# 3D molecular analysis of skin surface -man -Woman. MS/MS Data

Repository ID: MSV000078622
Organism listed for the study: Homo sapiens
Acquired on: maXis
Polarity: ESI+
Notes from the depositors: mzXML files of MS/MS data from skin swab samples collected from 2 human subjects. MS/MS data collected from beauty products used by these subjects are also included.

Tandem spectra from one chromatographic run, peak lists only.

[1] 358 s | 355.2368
(95.085,42); (105.070,47); (107.091,43)
(129.075,49); (142.936,100); (157.013,43)
(164.822,47); (233.105,49); (296.288,36)
(310.091,35); (311.006,36); (313.175,49)
(331.188,37); (336.178,39); (339.253,34)
(339.341,60); (353.218,72); (355.232,48)

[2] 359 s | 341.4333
(107.083,86); (163.067,67); (163.197,12)
(240.228,63); (257.249,75); (268.130,86)
(285.084,100); (290.258,77); (303.140,71)
(315.676,58); (339.282,48); (339.370,54)

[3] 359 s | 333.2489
(185.179,28); (192.885,13); (212.073,14)
(219.945,25); (228.143,16); (240.996,17)
(253.211,100); (254.217,18); (255.221,15)
(256.029,14); (256.844,11); (273.190,28)
(308.911,21); (311.754,21); (313.182,23)
(314.176,12); (331.191,51); (331.332,19)

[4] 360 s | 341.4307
(127.040,70); (164.042,12); (186.897,68)
(254.122,100); (265.248,82); (279.195,66)
(282.908,74); (284.148,80); (284.930,68)
(294.169,64); (303.005,42); (303.161,56)
(305.257,76); (306.207,68)

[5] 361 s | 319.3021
(126.840,17); (160.970,39); (181.091,48)
(199.048,61); (201.848,24); (202.097,65)
(218.172,100); (247.745,52); (277.177,82)
(277.890,45); (279.222,55); (280.233,48)
(282.918,68); (284.923,26); (300.085,80)
(312.238,71); (317.212,47); (317.287,61)

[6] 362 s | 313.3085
(93.961,49); (106.086,57); (179.984,68)
(211.019,62); (220.124,54); (235.175,42)
(252.238,62); (253.215,71); (271.168,42)
(274.069,37); (295.245,49); (298.158,49)
(298.264,50); (303.899,38); (310.315,51)
(311.128,39); (311.157,100); (311.195,58)

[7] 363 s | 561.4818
(124.081,61); (209.150,57); (222.113,70)
(228.128,76); (247.013,66); (253.209,66)
(275.160,61); (313.283,60); (363.211,79)
(371.226,59); (380.267,83); (385.148,63)
(401.296,59); (436.303,81); (460.754,100)
(476.267,57); (494.113,63); (542.789,70)

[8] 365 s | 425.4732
(109.104,7); (119.084,6); (121.096,8)
(128.062,8); (135.001,8); (137.130,6)
(159.112,6); (265.264,7); (310.178,6)
(322.309,100); (322.355,10); (323.313,25)
(333.927,6); (354.168,6); (357.140,7)
(361.141,7); (365.126,13); (409.264,6)

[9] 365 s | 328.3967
(131.086,19); (246.135,24); (267.280,17)
(280.297,19); (285.081,14); (285.272,24)
(286.278,18); (303.237,14); (303.299,22)
(304.295,16); (306.715,16); (310.168,19)
(310.308,100); (311.310,42); (311.339,14)
(312.327,16); (314.207,18); (326.137,20)

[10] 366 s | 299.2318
(109.878,8); (140.918,75); (159.039,56)
(183.132,69); (191.131,100); (221.109,84)
(229.067,80); (257.248,61); (258.262,59)

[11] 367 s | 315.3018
(135.006,47); (159.012,92); (206.860,62)
(207.118,100); (211.117,67); (216.178,55)
(287.886,48); (295.228,30); (313.192,80)

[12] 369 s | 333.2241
(120.945,62); (147.097,57); (168.976,58)
(177.198,100); (200.055,94); (214.097,68)
(243.017,60); (247.013,57); (253.133,60)
(254.014,57); (270.068,89); (273.170,45)
(284.033,58); (285.783,65); (296.953,74)
(297.145,71); (331.104,69); (331.339,66)

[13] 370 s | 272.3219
(97.008,8); (123.115,55); (127.145,32)
(150.047,32); (163.102,71); (170.119,16)
(197.152,7); (211.201,63); (211.980,53)
(217.191,51); (242.215,40); (253.805,23)
(254.245,100); (255.087,53); (255.234,96)
(270.202,63)

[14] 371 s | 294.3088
(107.083,24); (128.074,23); (135.110,23)
(142.097,27); (142.126,24); (160.136,100)
(160.816,13); (161.129,24); (179.142,30)
(196.999,17); (222.122,30); (266.978,27)
(277.215,44)

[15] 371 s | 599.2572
(75.016,61); (100.993,69); (144.073,58)
(166.094,65); (189.124,69); (227.207,65)
(243.157,61); (281.257,70); (309.174,100)
(315.168,71); (399.182,96); (417.029,57)
(427.262,56); (535.173,58); (554.666,81)
(579.125,91); (579.266,75); (596.406,68)

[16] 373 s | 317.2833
(219.022,44); (252.061,43); (275.775,34)
(277.098,32); (279.219,11); (295.050,38)
(298.155,31); (300.272,39); (312.323,35)
(314.984,20); (315.225,100)

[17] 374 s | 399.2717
(135.001,14); (163.072,15); (214.998,14)
(216.945,22); (221.959,16); (241.080,14)
(269.245,19); (279.927,14); (283.260,100)
(284.262,15); (313.710,15); (313.982,14)
(314.931,13); (332.937,17); (374.192,17)
(389.228,15); (397.297,15); (399.275,14)

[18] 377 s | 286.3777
(146.854,27); (147.980,20); (152.973,78)
(152.990,83); (162.133,69); (163.983,47)
(176.206,100); (177.163,78); (233.844,100)
(245.231,73); (250.903,45); (266.142,28)
(268.302,88); (284.292,41)

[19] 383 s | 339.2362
(105.072,69); (142.938,67); (145.094,30)
(163.044,53); (193.197,52); (239.027,43)
(239.245,36); (245.147,43); (274.900,52)
(296.286,34); (324.329,45); (337.106,100)
(337.164,27); (337.325,48)

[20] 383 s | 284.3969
(111.081,66); (112.064,84); (119.993,72)
(135.042,98); (137.137,100); (139.071,70)
(156.090,74); (167.135,66); (169.160,88)
(212.253,96); (219.093,82); (245.303,54)
(267.232,44); (282.214,96)

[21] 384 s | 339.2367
(132.100,24); (142.939,100); (219.087,36)
(239.775,30); (279.159,19); (283.709,30)
(283.856,29); (287.259,19); (288.765,25)
(297.122,25); (299.111,20); (301.134,25)
(321.322,15); (322.061,26); (324.321,26)
(336.324,10); (337.105,26); (337.240,12)

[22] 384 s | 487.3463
(131.969,54); (136.901,67); (142.939,100)
(237.157,59); (255.243,53); (258.989,53)
(295.105,58); (327.339,84); (383.160,83)
(396.247,93); (407.325,58); (424.183,63)
(427.196,51); (443.323,61); (451.750,61)
(461.247,58); (467.146,54); (485.781,55)

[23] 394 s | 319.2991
(92.060,83); (105.068,87); (121.103,71)
(144.073,35); (224.009,100); (263.126,62)
(267.273,62); (313.904,31); (317.081,75)
(317.120,52); (317.166,56); (317.209,31)

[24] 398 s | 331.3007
(115.037,53); (131.084,51); (169.818,55)
(205.104,45); (235.087,61); (240.055,33)
(271.985,26); (273.204,50); (273.941,51)
(283.159,33); (291.109,59); (312.144,55)
(313.312,58); (316.218,52); (325.789,41)
(329.080,43); (329.188,100); (329.239,47)

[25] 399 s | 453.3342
(135.001,46); (177.108,56); (188.101,69)
(226.045,46); (239.076,60); (285.135,49)
(312.228,52); (350.354,45); (353.192,51)
(356.280,46); (385.246,100); (400.234,61)
(402.258,52); (403.137,51); (404.768,56)
(414.206,51); (416.306,54); (441.097,68)

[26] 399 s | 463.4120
(147.117,45); (170.090,53); (171.059,42)
(188.087,50); (243.120,68); (268.892,53)
(330.359,43); (337.163,73); (349.856,46)
(391.701,43); (398.881,43); (399.255,43)
(434.224,46); (442.196,47); (443.251,47)
(454.536,52); (457.317,44); (461.294,100)

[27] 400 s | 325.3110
(106.051,29); (122.075,100); (133.087,71)
(135.138,29); (155.179,63); (197.150,59)
(245.190,52); (261.219,68); (265.260,40)
(277.095,43); (279.155,60); (285.277,87)
(288.984,89); (292.731,87); (320.841,32)
(322.936,59); (323.140,38); (323.262,65)

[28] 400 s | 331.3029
(90.119,63); (141.070,63); (156.981,37)
(158.962,56); (188.079,17); (233.096,30)
(239.263,54); (240.280,75); (258.000,83)
(261.039,41); (261.145,71); (263.811,67)
(281.150,62); (281.694,75); (288.187,100)
(293.173,70); (327.944,10)

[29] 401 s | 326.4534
(133.082,74); (135.935,11); (186.221,26)
(192.901,75); (216.125,14); (217.036,75)
(220.940,16); (229.049,25); (233.205,44)
(243.051,53); (248.238,19); (251.064,58)
(263.229,16); (282.155,84); (285.277,100)
(287.198,53); (322.800,40); (324.687,67)

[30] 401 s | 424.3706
(187.076,68); (190.919,84); (286.217,84)
(293.177,78); (309.170,96); (324.330,68)
(332.957,62); (337.130,92); (341.187,66)
(359.038,90); (362.090,76); (366.229,100)
(367.320,72); (383.171,76); (401.767,62)
(408.202,90); (413.279,82); (422.331,76)
